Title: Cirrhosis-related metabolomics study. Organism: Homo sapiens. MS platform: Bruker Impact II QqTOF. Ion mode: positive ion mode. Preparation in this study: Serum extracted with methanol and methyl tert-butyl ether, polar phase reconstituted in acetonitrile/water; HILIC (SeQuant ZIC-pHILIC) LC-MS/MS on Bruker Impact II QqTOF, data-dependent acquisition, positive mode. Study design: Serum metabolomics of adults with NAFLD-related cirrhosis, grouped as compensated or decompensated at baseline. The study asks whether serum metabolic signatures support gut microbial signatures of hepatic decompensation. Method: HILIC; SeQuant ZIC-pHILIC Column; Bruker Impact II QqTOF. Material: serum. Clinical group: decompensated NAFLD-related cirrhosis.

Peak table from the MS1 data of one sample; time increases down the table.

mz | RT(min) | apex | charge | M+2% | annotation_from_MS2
90.055 | 9.83 | 1.8e5 | 1 | - |
166.053 | 9.83 | 1.4e4 | - | - |
205.106 | 9.83 | 1.2e4 | - | - |
187.096 | 9.83 | 5.1e3 | - | - |
169.085 | 9.83 | 4.3e3 | - | - |
126.102 | 9.83 | 2.7e3 | - | - |
163.059 | 9.88 | 2.2e4 | - | - |
270.118 | 9.88 | 1.1e4 | - | - |
116.071 | 9.88 | 2.8e3 | - | - |
169.035 | 9.93 | 9.4e4 | 1 | - |
134.080 | 9.93 | 1.2e4 | - | - |
120.065 | 9.98 | 1.1e5 | 1 | - |
102.055 | 10.02 | 1.9e4 | 1 | - |
74.060 | 10.02 | 1.6e4 | - | - |
168.076 | 10.02 | 1.3e4 | 1 | - |
142.047 | 10.02 | 4.9e3 | - | - |
190.118 | 10.07 | 8.0e3 | - | - |
118.086 | 10.07 | 7.2e3 | 1 | - |
229.129 | 10.07 | 4.8e3 | - | - |
164.127 | 10.17 | 4.0e4 | 1 | - |
169.058 | 10.17 | 1.1e4 | - | - |
147.076 | 10.22 | 7.2e5 | 1 | 1 |
130.049 | 10.22 | 4.6e5 | 1 | 1 | C5H8NO3+
84.044 | 10.22 | 2.2e4 | 1 | - |
101.071 | 10.22 | 1.8e4 | 1 | - |
118.061 | 10.27 | 4.3e4 | 1 | - |
711.069 | 10.27 | 1.6e4 | 1 | - |
717.060 | 10.27 | 9.0e3 | 1 | 44 |
658.066 | 10.27 | 7.8e3 | 1 | - |
444.058 | 10.27 | 2.7e3 | 1 | 101 |
76.039 | 10.32 | 3.9e4 | - | - |
713.066 | 10.32 | 1.8e4 | 1 | 89 |
212.095 | 10.32 | 1.2e4 | 1 | 7 | C7H18NO4S+
607.060 | 10.32 | 1.1e4 | 1 | 48 |
605.064 | 10.32 | 9.4e3 | - | - |
660.061 | 10.32 | 8.6e3 | 1 | 79 |
709.072 | 10.32 | 8.0e3 | 1 | - |
606.063 | 10.32 | 7.0e3 | - | - |
185.080 | 10.32 | 5.7e3 | - | - |
793.566 | 10.32 | 5.1e3 | 1 | 51 |
603.066 | 10.32 | 4.6e3 | - | - |
656.068 | 10.32 | 4.5e3 | - | - |
203.052 | 10.32 | 4.4e3 | - | - |
604.064 | 10.32 | 4.1e3 | - | - |
792.568 | 10.32 | 3.9e3 | - | - |
497.059 | 10.32 | 3.3e3 | - | - |
791.572 | 10.32 | 3.3e3 | - | - |
501.055 | 10.32 | 3.0e3 | - | - |
664.055 | 10.32 | 2.9e3 | - | - |
177.043 | 10.32 | 2.8e3 | - | - |
137.070 | 10.37 | 1.3e4 | 1 | 9 |
115.086 | 10.37 | 9.3e3 | - | - | C5H11N2O+
179.039 | 10.37 | 4.3e3 | - | - |
203.091 | 10.37 | 4.1e3 | - | - |
499.056 | 10.37 | 3.7e3 | - | - |
141.054 | 10.37 | 3.2e3 | - | - |
552.058 | 10.37 | 2.6e3 | - | - |
126.021 | 10.43 | 3.4e4 | - | - |
115.039 | 10.43 | 3.6e3 | - | - |
133.060 | 10.47 | 2.9e4 | 1 | - |
87.055 | 10.47 | 3.9e3 | - | - |
176.102 | 10.52 | 4.3e5 | 1 | 1 | C6H13N3O3 [M+H]+
159.075 | 10.52 | 3.0e5 | 1 | 1 | C6H11N2O3+
113.071 | 10.52 | 1.9e4 | - | - |
116.070 | 10.52 | 5.9e3 | - | - |
133.097 | 10.52 | 5.8e3 | - | - |
70.065 | 10.52 | 5.4e3 | - | - |
130.097 | 10.52 | 4.4e3 | - | - |
114.055 | 10.52 | 3.2e3 | - | - |
158.091 | 10.52 | 2.7e3 | - | - |
148.059 | 10.57 | 5.6e5 | 1 | 1 | C5H9NO4 [M+H]+
130.049 | 10.57 | 1.3e5 | 1 | - |
102.055 | 10.57 | 4.4e4 | 1 | - |
84.044 | 10.57 | 2.0e4 | - | - |
170.042 | 10.61 | 5.0e3 | - | - |
170.092 | 10.66 | 2.7e4 | 1 | - | C7H12N3O2+
106.050 | 10.66 | 2.2e4 | - | - |
310.113 | 10.66 | 1.2e4 | 1 | 16 |
280.139 | 10.66 | 1.1e4 | 1 | - | C11H22NO7+
294.154 | 10.66 | 6.5e3 | 1 | - |
292.102 | 10.66 | 3.6e3 | - | - |
124.086 | 10.66 | 2.9e3 | - | - |
276.144 | 10.66 | 2.7e3 | - | - |
145.049 | 10.66 | 2.6e3 | - | - |
223.092 | 10.71 | 1.1e4 | 1 | - | C7H15N2O6+
288.074 | 10.71 | 5.1e3 | - | - |
262.128 | 10.71 | 4.2e3 | 1 | - |
234.096 | 10.71 | 3.8e3 | - | - |
328.139 | 10.71 | 3.4e3 | 1 | - | C15H22NO7+
252.107 | 10.71 | 3.1e3 | - | - | C9H18NO7+
117.113 | 10.71 | 2.8e3 | - | - |
263.084 | 10.76 | 3.6e3 | - | - |
205.081 | 10.76 | 3.4e3 | - | - | C7H13N2O5+
134.044 | 10.81 | 5.3e3 | - | - |
176.065 | 10.90 | 3.8e3 | - | - |
203.052 | 10.95 | 9.3e3 | 1 | - |
383.116 | 10.95 | 6.9e3 | 1 | - |
198.096 | 10.95 | 5.3e3 | - | - |
309.129 | 11.05 | 5.4e3 | 1 | - | C11H21N2O8+
241.030 | 12.02 | 1.5e4 | 1 | 10 | C6H12N2O4S2 [M+H]+
